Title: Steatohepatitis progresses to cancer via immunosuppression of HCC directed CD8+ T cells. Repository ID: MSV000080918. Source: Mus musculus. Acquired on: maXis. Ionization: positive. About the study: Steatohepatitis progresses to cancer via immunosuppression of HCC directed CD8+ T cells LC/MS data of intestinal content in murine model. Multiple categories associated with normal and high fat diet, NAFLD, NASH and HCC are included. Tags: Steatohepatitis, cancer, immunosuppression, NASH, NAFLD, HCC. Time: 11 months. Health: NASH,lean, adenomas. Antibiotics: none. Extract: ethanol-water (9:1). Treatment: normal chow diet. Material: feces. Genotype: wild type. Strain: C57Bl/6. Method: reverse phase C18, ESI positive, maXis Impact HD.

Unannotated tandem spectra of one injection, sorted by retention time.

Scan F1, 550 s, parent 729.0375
+++ [50-100%]: 377.2650
++ [15-50%]: 374.2556,378.2679
+ [0-15%]: 130.9995,184.0723,319.1890,337.1978,338.2082,374.7609,375.2638,375.7637,551.3943,551.9059,552.3977

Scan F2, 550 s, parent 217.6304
+++ [50-100%]: 130.9989,149.0105,197.1174,206.1225
++ [15-50%]: 81.0668
+ [0-15%]: 81.0326,89.0262,110.1033,121.1031,134.9958,148.9262,150.0108,171.0144,185.0388,197.0488,198.1249,207.1205,215.1241

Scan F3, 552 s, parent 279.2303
+++ [50-100%]: 279.2276
++ [15-50%]: 95.0839,109.1004,123.1149
+ [0-15%]: 81.0648,121.0989,124.1174,135.0811,135.1081,182.1197,186.9298,209.1544,210.9162,215.9279,223.1423,248.1624,261.2216,277.1323

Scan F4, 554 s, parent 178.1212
+++ [50-100%]: 178.1202
++ [15-50%]: 122.9043,168.0970
+ [0-15%]: 95.0846,120.0516,134.0927,136.0507,140.9985,143.1149

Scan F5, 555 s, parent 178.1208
+++ [50-100%]: 178.1193
++ [15-50%]: 168.0971
+ [0-15%]: 81.0670,115.0403,119.0459,120.0500,128.9602,130.9983,135.9160,136.9253,149.0043,153.9277,154.9398,159.9793

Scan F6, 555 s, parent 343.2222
+++ [50-100%]: 343.2215
+ [0-15%]: 128.9705,139.8868,151.0527,166.9447,179.9716,204.8779,266.9506,272.9127,274.9510,276.9478,284.2675,296.0897,300.1922,301.0427,307.1538,323.9713,325.2589

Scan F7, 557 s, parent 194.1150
+++ [50-100%]: 135.0417,194.1135
++ [15-50%]: 89.0615,157.0947
+ [0-15%]: 136.0697,150.9319,154.0549,155.9741,157.9751,166.0488,170.9541,174.9203

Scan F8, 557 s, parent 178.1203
+++ [50-100%]: 178.1203
++ [15-50%]: 119.0468
+ [0-15%]: 109.0294,118.9392,128.9486,135.9281,137.9202,149.0112,153.9392

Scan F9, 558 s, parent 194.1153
+++ [50-100%]: 194.1146
++ [15-50%]: 153.9024
+ [0-15%]: 116.9722,135.0438,149.0087,177.1344,187.9630,190.1267

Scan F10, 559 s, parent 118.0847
+++ [50-100%]: 118.0843
+ [0-15%]: 84.9367,94.9435,104.0163,104.9373,115.9582

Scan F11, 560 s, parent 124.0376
+++ [50-100%]: 124.0379
+ [0-15%]: 109.9068,113.9605

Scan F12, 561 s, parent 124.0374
+++ [50-100%]: 124.0366
++ [15-50%]: 115.9630
+ [0-15%]: 88.0203,90.0159,116.9708,117.9561,120.9726

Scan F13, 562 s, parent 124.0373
+++ [50-100%]: 124.0380
+ [0-15%]: 78.0333,82.9317,102.9538,113.9684,122.0358

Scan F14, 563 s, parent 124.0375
+++ [50-100%]: 124.0370
++ [15-50%]: 115.9622
+ [0-15%]: 84.9554,107.0545,113.9589

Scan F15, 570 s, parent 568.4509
+++ [50-100%]: 568.4532
++ [15-50%]: 123.1136,311.2938,368.3524
+ [0-15%]: 93.0700,126.0527,136.0537,310.3158,328.3143,344.1106,359.9901,364.1790,369.3553,395.3693,423.3597,424.3570,489.8354,537.2419

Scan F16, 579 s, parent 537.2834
+++ [50-100%]: 537.2838
+ [0-15%]: 104.1057,124.1348,133.0826,201.0203,216.9342,230.9459,282.2735,313.2750,397.4117,407.2220,421.2253,422.2400,437.2654,449.2306,495.2626,510.2951,535.2960

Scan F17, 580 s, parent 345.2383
+++ [50-100%]: 345.2381
+ [0-15%]: 107.0819,125.0250,158.9605,179.0751,240.2338,246.1460,263.2355,267.9017,276.8611,280.8419,281.0323,283.1451,289.1376,304.9688,320.1572,326.3771,343.2868

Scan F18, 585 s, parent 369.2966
+++ [50-100%]: 369.2971
+ [0-15%]: 145.0997,147.1039,151.1127,151.9494,157.0099,162.1163,177.0771,206.8868,241.0776,244.2137,256.8985,288.8168,310.3141,320.7295,323.2565,367.2025,367.2752

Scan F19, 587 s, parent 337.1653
+++ [50-100%]: 337.1666
++ [15-50%]: 140.9866,169.0047,184.9860,185.0086,189.0054,199.0267,221.0851,239.0632,335.1509
+ [0-15%]: 157.0162,174.9874,176.9887,190.9985,199.0019,200.9996,225.0329,319.1917

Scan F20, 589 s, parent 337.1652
+++ [50-100%]: 337.1652
++ [15-50%]: 189.0017
+ [0-15%]: 132.9930,153.0179,155.0007,157.0070,167.0010,174.9870,179.0121,183.0311,197.0115,199.0002,201.0004,205.0122,225.0442,227.0368,239.0553,335.1501

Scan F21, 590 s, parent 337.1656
+++ [50-100%]: 337.1640
++ [15-50%]: 189.0023,225.0431
+ [0-15%]: 132.9974,152.9713,152.9933,164.9917,170.9941,173.0274,177.0137,182.9933,183.0306,184.9815,185.0096,193.0576,205.0111,205.0336,335.1537

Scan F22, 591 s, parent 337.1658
+++ [50-100%]: 337.1643
++ [15-50%]: 152.9925,169.0172,179.0118,185.0019,191.0146,198.9993,199.0272,227.0359,279.0994,335.1628
+ [0-15%]: 181.0181,189.0015,194.1247,203.0169,207.0260,241.0582,258.8205

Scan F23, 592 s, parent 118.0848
+++ [50-100%]: 118.0839
+ [0-15%]: 85.9426,94.9386,98.9783,99.0427,100.0769

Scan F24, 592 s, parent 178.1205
+++ [50-100%]: 178.1194
+ [0-15%]: 91.0526,119.0469,135.9280,138.0255

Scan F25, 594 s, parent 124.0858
+++ [50-100%]: 124.0846
+ [0-15%]: 78.0345,101.9473,115.9632,116.9716

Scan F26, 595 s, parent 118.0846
+++ [50-100%]: 118.0834
+ [0-15%]: 76.9335,94.9469,98.0172

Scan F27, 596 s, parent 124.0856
+++ [50-100%]: 124.0850
+ [0-15%]: 78.0329,88.0235,116.9686

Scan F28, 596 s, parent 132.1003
+++ [50-100%]: 86.0964,132.0988
+ [0-15%]: 74.9371,97.9998,108.0242,109.0182,111.0182,116.9718,121.9650,126.9664

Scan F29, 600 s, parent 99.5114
+++ [50-100%]: 89.0041,96.0081,97.0082
++ [15-50%]: 87.0055,88.0023,93.0017,98.0047

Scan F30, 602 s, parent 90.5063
+++ [50-100%]: 88.0221

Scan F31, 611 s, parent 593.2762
+++ [50-100%]: 593.2750
++ [15-50%]: 533.2491
+ [0-15%]: 110.0710,177.1175,205.0509,205.1435,301.0247,312.3256,419.2156,432.1940,446.2005,447.2152,461.2287,504.3523,505.2274,551.4926,591.2655,591.4503

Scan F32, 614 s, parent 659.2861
+++ [50-100%]: 659.2859
+ [0-15%]: 183.0392,184.0761,185.0756,272.0828,285.1953,339.0297,368.1748,397.2544,409.3404,534.7637,583.2614,627.3389,635.0358,638.3096,639.3511,640.3246,657.2964

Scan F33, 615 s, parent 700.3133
+++ [50-100%]: 184.0712,659.2832
++ [15-50%]: 660.2955
+ [0-15%]: 105.1026,124.9993,185.0750,250.0748,337.2766,581.2484,604.7296,611.5878,637.3004,638.2939,659.8712,660.4073,661.2927,677.2966,678.3229

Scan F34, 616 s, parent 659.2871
+++ [50-100%]: 659.2866
+ [0-15%]: 89.0575,120.9679,145.0476,177.9292,204.0883,236.7704,278.2159,363.2395,381.2699,407.2495,418.7903,566.0291,614.4050,630.4153,656.4686,657.4492,657.5286

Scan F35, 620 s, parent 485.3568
+++ [50-100%]: 485.3561
++ [15-50%]: 313.2694
+ [0-15%]: 162.8223,177.1639,184.9040,205.0471,260.8823,278.1819,293.9720,308.1133,308.9102,313.2359,314.2685,316.9943,322.2085,330.1259,334.9980,409.1971

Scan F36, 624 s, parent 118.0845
+++ [50-100%]: 118.0847
+ [0-15%]: 94.9430,101.0565

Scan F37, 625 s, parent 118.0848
+++ [50-100%]: 118.0847
+ [0-15%]: 94.9426,97.9494,99.9217,100.0725

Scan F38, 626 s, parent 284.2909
+++ [50-100%]: 284.2930
+ [0-15%]: 117.9575,118.9654,126.9646,144.1434,180.9122,199.9841,210.8708,215.8892,225.1094,239.8693,241.2737,243.8783,244.8824,245.8860,261.8984,279.9044,282.2802

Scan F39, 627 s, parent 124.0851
+++ [50-100%]: 124.0846
+ [0-15%]: 74.9354,95.0080,102.9621,116.9690,117.0417

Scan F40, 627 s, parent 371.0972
+++ [50-100%]: 355.0694
++ [15-50%]: 266.9987,285.0058,286.0170,287.0020,356.0784,357.0717
+ [0-15%]: 159.1176,167.0465,234.9065,234.9498,281.1936,299.0550,303.0216,330.2302,339.1903,340.8015,358.8417

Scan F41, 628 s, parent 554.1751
+++ [50-100%]: 223.0615,225.0409,371.0979
++ [15-50%]: 224.0586,285.0080,299.0604,355.0682,356.0707,372.0976,373.1016
+ [0-15%]: 207.0301,226.0422,266.9979,281.0522,297.0790,301.0528,357.0609,552.5442

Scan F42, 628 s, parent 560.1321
+++ [50-100%]: 560.1304
++ [15-50%]: 123.0808,224.0573,225.0382,373.0959,374.0878,378.7862
+ [0-15%]: 118.9782,223.0644,225.0668,226.0505,227.0254,262.7420,299.0789,301.0546,305.0241,357.0655,375.0955

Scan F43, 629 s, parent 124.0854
+++ [50-100%]: 124.0847
+ [0-15%]: 78.0354,80.0502,84.0433,97.0497,97.0752,115.9592,116.9663,119.9737

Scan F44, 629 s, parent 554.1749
+++ [50-100%]: 223.0573,225.0419,281.0482,299.0570,371.0948
++ [15-50%]: 145.0829,207.0343,224.0623,283.0326,285.0083,286.0058,300.0586,355.0664,356.0752,372.1050,373.0933,445.1364,552.5490

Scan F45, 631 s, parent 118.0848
+++ [50-100%]: 118.0847
+ [0-15%]: 76.9308,95.9483

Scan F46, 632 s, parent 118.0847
+++ [50-100%]: 118.0831
+ [0-15%]: 74.9363,76.9331,108.0114

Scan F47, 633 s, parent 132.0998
+++ [50-100%]: 86.0961,132.0991
++ [15-50%]: 120.0234
+ [0-15%]: 88.0035,100.0086,107.0209,109.0145,110.0143,111.0190,121.9675

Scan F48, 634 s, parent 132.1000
+++ [50-100%]: 86.0958,132.0994
++ [15-50%]: 97.0072
+ [0-15%]: 87.8821,96.1248,97.9988,100.0114,106.0131,115.9602,117.9543,121.0172,121.9617

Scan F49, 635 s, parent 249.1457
+++ [50-100%]: 190.0002
++ [15-50%]: 113.1280,160.9752,166.9816,186.9975,191.0027,191.9906,247.1435
+ [0-15%]: 81.0699,98.1032,104.1019,119.9524,124.0836,126.0310,133.9759,148.1162,158.9661,159.9907

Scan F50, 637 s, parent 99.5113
+++ [50-100%]: 88.0030
++ [15-50%]: 97.0069

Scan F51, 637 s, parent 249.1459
+++ [50-100%]: 189.9988
++ [15-50%]: 111.1158,124.0829,160.9787,163.9846,190.9967,208.0089
+ [0-15%]: 117.9546,121.0977,130.9976,133.9758,145.9803,167.9771,169.9741,177.9811,178.9774,187.0007,231.0328

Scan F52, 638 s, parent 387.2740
+++ [50-100%]: 387.2736
++ [15-50%]: 81.0728,85.1015,97.0988,137.1303,140.0157,148.9747,166.9830,176.9820,179.1795,183.0444,208.9955,237.1168,241.0190,254.1439,267.2701,329.2424,341.3021

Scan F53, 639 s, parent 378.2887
+++ [50-100%]: 378.2892
++ [15-50%]: 159.0982,165.0813,176.9660,223.0524,223.0961,245.1518,318.1649,323.1903,359.2360,376.7681
+ [0-15%]: 175.1440,204.0710,207.8843,244.0121,335.1561,341.2467,341.3063

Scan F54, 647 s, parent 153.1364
+++ [50-100%]: 153.1370
++ [15-50%]: 133.9749
+ [0-15%]: 113.9388,115.9625,125.1048,149.9590

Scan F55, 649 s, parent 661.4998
+++ [50-100%]: 337.2327,661.5008
++ [15-50%]: 347.2446
+ [0-15%]: 115.9611,262.2346,335.1714,338.2291,339.2928,348.2580,383.1409,436.2796,460.9667,495.2617,507.4934,520.4670,524.5091,658.4233,659.4850

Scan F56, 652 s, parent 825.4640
+++ [50-100%]: 825.4614
++ [15-50%]: 184.0714
+ [0-15%]: 103.0590,185.0770,267.1125,281.1336,295.1506,300.2850,465.2450,479.2674,553.3033,562.5289,566.5464,567.5505,821.5199,822.5239,822.5959,823.6641

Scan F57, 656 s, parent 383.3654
+++ [50-100%]: 85.1012,109.1023,111.1139,115.0738,131.0038,159.1168,161.1250,164.9829,176.9620,195.9854,205.1940,241.1875,273.1353,295.1349,319.1855,358.1927,378.3246,381.3585

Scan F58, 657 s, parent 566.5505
+++ [50-100%]: 566.5580
++ [15-50%]: 184.1737,282.2778,300.2870
+ [0-15%]: 188.1269,190.1219,222.1251,254.2814,256.8658,283.2740,301.2934,302.9817,310.3125,368.2374,376.0800,398.2482,452.0017,564.3298

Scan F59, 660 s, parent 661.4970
+++ [50-100%]: 522.4891,524.5033,661.4969
++ [15-50%]: 523.4875
+ [0-15%]: 158.9662,221.1730,300.7729,312.2881,313.8366,317.2233,322.2115,345.4036,356.2084,495.2575,506.5070,524.4479,525.4953,659.4855

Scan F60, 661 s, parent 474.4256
+++ [50-100%]: 133.9767,217.1471,307.1068,360.1024,376.6739,435.7292,457.4016,457.4417,457.7531,458.4184,471.3093,472.7740
++ [15-50%]: 81.0696,83.0853,172.1370,226.9245,253.2358,457.3515

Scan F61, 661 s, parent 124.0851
+++ [50-100%]: 124.0859
+ [0-15%]: 98.9604,111.9283,115.9533

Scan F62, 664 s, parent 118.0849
+++ [50-100%]: 118.0839
+ [0-15%]: 109.9597

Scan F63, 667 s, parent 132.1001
+++ [50-100%]: 86.0964,132.1005
+ [0-15%]: 75.9172,78.9976,111.0199,112.0185,116.9734,120.0277,121.0208,121.9639

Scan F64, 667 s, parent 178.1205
+++ [50-100%]: 178.1198
+ [0-15%]: 91.0592,119.0458,128.9507,134.0546,134.9586,135.9257,137.9220,161.0824

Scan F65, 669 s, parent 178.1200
+++ [50-100%]: 178.1199
++ [15-50%]: 119.0470,135.9243
+ [0-15%]: 91.0516,117.9997,121.0641,122.9024,137.0852,137.9199,162.1113

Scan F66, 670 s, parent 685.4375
+++ [50-100%]: 685.4378
+ [0-15%]: 126.0648,129.0674,151.1402,164.0066,182.1651,190.9522,219.1940,266.2387,267.2105,359.1385,367.0422,371.7309,534.8776,629.5855,639.5266,643.0540,682.4650

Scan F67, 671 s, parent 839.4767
+++ [50-100%]: 839.4803
++ [15-50%]: 577.5177
+ [0-15%]: 184.0697,267.1206,295.1496,309.1687,466.2558,493.2744,495.8374,553.2938,567.3182,575.5103,576.5010,578.5320,595.3483,737.4091,837.5196,837.6259

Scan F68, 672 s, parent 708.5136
+++ [50-100%]: 184.0710
++ [15-50%]: 495.2602,551.3360,663.4524,705.5770,706.5372,708.5161
+ [0-15%]: 125.0002,439.1938,440.2189,496.2667,566.3043,607.3304,607.3900,608.3939,664.4624,705.4949,706.5893

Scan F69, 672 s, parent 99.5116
+++ [50-100%]: 97.0096
++ [15-50%]: 84.9924,92.9938

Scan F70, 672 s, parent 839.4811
+++ [50-100%]: 839.4774
+ [0-15%]: 167.1041,184.0726,267.1160,281.1354,295.1510,309.1651,310.1660,369.1483,383.1692,465.2458,479.2654,567.3140,575.5007,577.5185,578.5140,581.3307,737.4261

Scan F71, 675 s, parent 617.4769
+++ [50-100%]: 617.4732
+ [0-15%]: 86.0951,96.0865,138.9897,140.0702,174.0530,329.2360,331.1494,335.2201,341.2842,343.2271,475.2025,509.5220,575.8843,614.4433,615.4112,615.4567,615.5051

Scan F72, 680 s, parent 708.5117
+++ [50-100%]: 184.0731,439.1997,495.2643,607.3914,663.4534,664.4535,708.5125
++ [15-50%]: 313.2691,383.1425,496.2667,551.3318,552.3374,608.3952,665.4601,705.5749
+ [0-15%]: 86.0940,440.2108,706.5522

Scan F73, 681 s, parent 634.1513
+++ [50-100%]: 634.1494
++ [15-50%]: 225.0379,372.0978,373.0988
+ [0-15%]: 207.0357,226.0386,266.9968,285.0092,286.0087,287.0017,300.0808,301.0623,356.0703,357.0669,358.0684,374.0933,375.0890,494.4878

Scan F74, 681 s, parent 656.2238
+++ [50-100%]: 656.2282
++ [15-50%]: 239.9868,355.0782,371.0952,371.1305,476.7741,494.5006,604.7205
+ [0-15%]: 87.0472,192.9885,223.0333,239.2330,302.1762,554.2748,595.4595,640.4371,653.5233,654.5007
